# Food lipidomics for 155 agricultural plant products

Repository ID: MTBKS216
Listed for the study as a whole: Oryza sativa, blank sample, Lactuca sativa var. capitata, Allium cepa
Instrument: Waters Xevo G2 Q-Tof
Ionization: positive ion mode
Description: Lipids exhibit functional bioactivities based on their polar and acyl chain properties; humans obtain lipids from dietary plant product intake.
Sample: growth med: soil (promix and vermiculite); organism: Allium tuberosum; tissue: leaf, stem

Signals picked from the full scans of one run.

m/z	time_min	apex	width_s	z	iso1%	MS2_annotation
465.464	4.79	2.7e4	12	1	33
800.617	4.79	1.8e4	12	1	47
523.515	4.79	3.2e3	12	-	-
770.563	4.79	2.4e3	16	1	43
634.535	4.83	1.2e5	9	1	41
812.612	4.83	2.8e4	14	1	55	PC 38:3, C46H86NO8P [M+H]+
617.511	4.83	1.1e4	9	-	-
337.272	4.83	3.6e3	9	-	-
675.559	4.83	2.9e3	9	-	-
838.622	4.83	1.9e3	14	1	52
482.492	4.86	1.4e4	11	1	33
599.502	4.86	3.5e3	9	-	-
1169.797	4.90	6.5e3	6	-	-
779.640	4.90	3.4e3	6	1	31
452.360	4.90	1.8e3	6	-	-
798.649	4.94	1.7e3	11	-	-
788.615	4.96	1.1e4	12	1	43	PC 36:1, C44H86NO8P [M+H]+
544.508	4.98	2.6e4	8	1	43	C36H66NO2+
602.561	4.98	2.8e3	6	-	-
826.644	4.98	2.2e3	12	-	-
622.535	5.00	2.2e3	10	-	-
663.453	5.03	4.2e4	7	1	45
909.535	5.03	5.6e3	7	1	65
762.636	5.03	4.9e3	7	-	-
610.539	5.07	2.3e5	8	1	41
313.272	5.07	2.3e4	8	-	-
575.502	5.07	1.8e4	8	1	42
337.273	5.07	1.4e4	8	-	-
593.512	5.07	1.0e4	8	-	-
772.589	5.07	1.0e4	12	1	43
615.495	5.07	8.2e3	8	1	48
814.632	5.11	3.9e4	11	1	50	PC 38:2, C46H88NO8P [M+H]+
679.617	5.11	4.3e3	10	-	-
697.629	5.11	2.6e3	8	-	-
925.531	5.11	1.8e3	8	-	-
886.555	5.14	2.9e4	8	1	13
637.559	5.14	1.0e4	6	-	-
844.604	5.14	8.0e3	12	1	55
885.554	5.17	1.6e4	9	-	-
894.898	5.19	1.9e3	6	-	-
893.541	5.21	7.8e5	9	1	71
1340.313	5.21	1.9e3	6	2	158
892.534	5.24	1.0e5	9	-	-
570.442	5.24	3.6e3	9	-	-
893.926	5.24	1.6e3	5	-	-
937.531	5.25	5.3e3	7	1	63
907.523	5.25	4.5e3	9	1	90
844.687	5.27	2.9e4	7	1	53	C48H93NO10 [M+H]+
682.634	5.27	3.2e3	5	1	29
798.604	5.27	1.6e3	11	1	47
786.597	5.29	3.3e3	18	-	-
552.431	5.32	2.2e4	15	1	45
815.633	5.32	5.4e3	12	-	-
844.606	5.32	5.1e3	21	-	-
788.612	5.32	1.8e3	9	-	-
684.202	5.36	4.2e4	7	1	67
758.567	5.36	6.0e3	39	1	56	PC 34:2, C42H80NO8P [M+H]+
612.556	5.38	1.1e4	7	1	36	C37H74NO5+
840.651	5.38	4.1e3	17	1	59
828.647	5.38	2.6e3	15	-	-
756.547	5.38	1.8e3	34	-	-
602.516	5.38	1.6e3	9	-	-
875.534	5.40	3.7e3	12	1	63
782.568	5.40	3.1e3	31	-	-
749.621	5.43	2.2e4	6	1	53
784.659	5.43	1.9e4	8	-	-
535.428	5.43	1.3e4	13	1	46
545.506	5.43	6.6e3	10	1	50
767.637	5.43	4.6e3	7	-	-
873.535	5.43	4.2e3	5	-	-
766.642	5.43	2.8e3	10	-	-
572.538	5.47	5.0e5	8	1	41
630.591	5.47	2.8e4	8	-	-
632.603	5.47	3.5e3	8	-	-
659.610	5.47	2.6e3	9	-	-
845.611	5.47	2.6e3	18	1	26
748.615	5.47	2.5e3	7	-	-
858.619	5.47	2.3e3	24	-	-
1002.755	5.47	1.9e3	13	1	26
645.594	5.47	1.8e3	6	-	-
1465.079	5.50	2.7e4	7	1	104
812.613	5.50	2.6e3	10	-	-
893.540	5.53	1.1e5	8	1	77
800.615	5.53	3.2e4	8	-	-	PE 40:2, C45H86NO8P [M+H]+
638.569	5.53	2.4e4	10	1	24	DG 36:2, C39H72O5 [M+NH4]+
802.623	5.53	4.7e3	8	1	30
892.531	5.57	8.6e3	13	-	-
872.578	5.57	7.0e3	14	-	-
640.620	5.60	1.2e4	5	1	40	C40H82NO4+
872.631	5.64	6.1e3	14	-	-
854.681	5.65	2.0e4	6	1	55	C53H92NO7+
859.618	5.65	1.8e3	6	1	31
682.630	5.67	2.3e4	6	1	50	C42H83NO5 [M+H]+
652.622	5.67	2.3e3	5	1	45
978.740	5.68	3.0e3	3	1	60
915.553	5.68	1.7e3	7	-	-
907.583	5.68	1.7e3	5	-	-
816.652	5.69	3.4e3	7	-	-
817.723	5.69	1.7e3	6	1	31
978.752	5.70	2.1e3	4	1	83
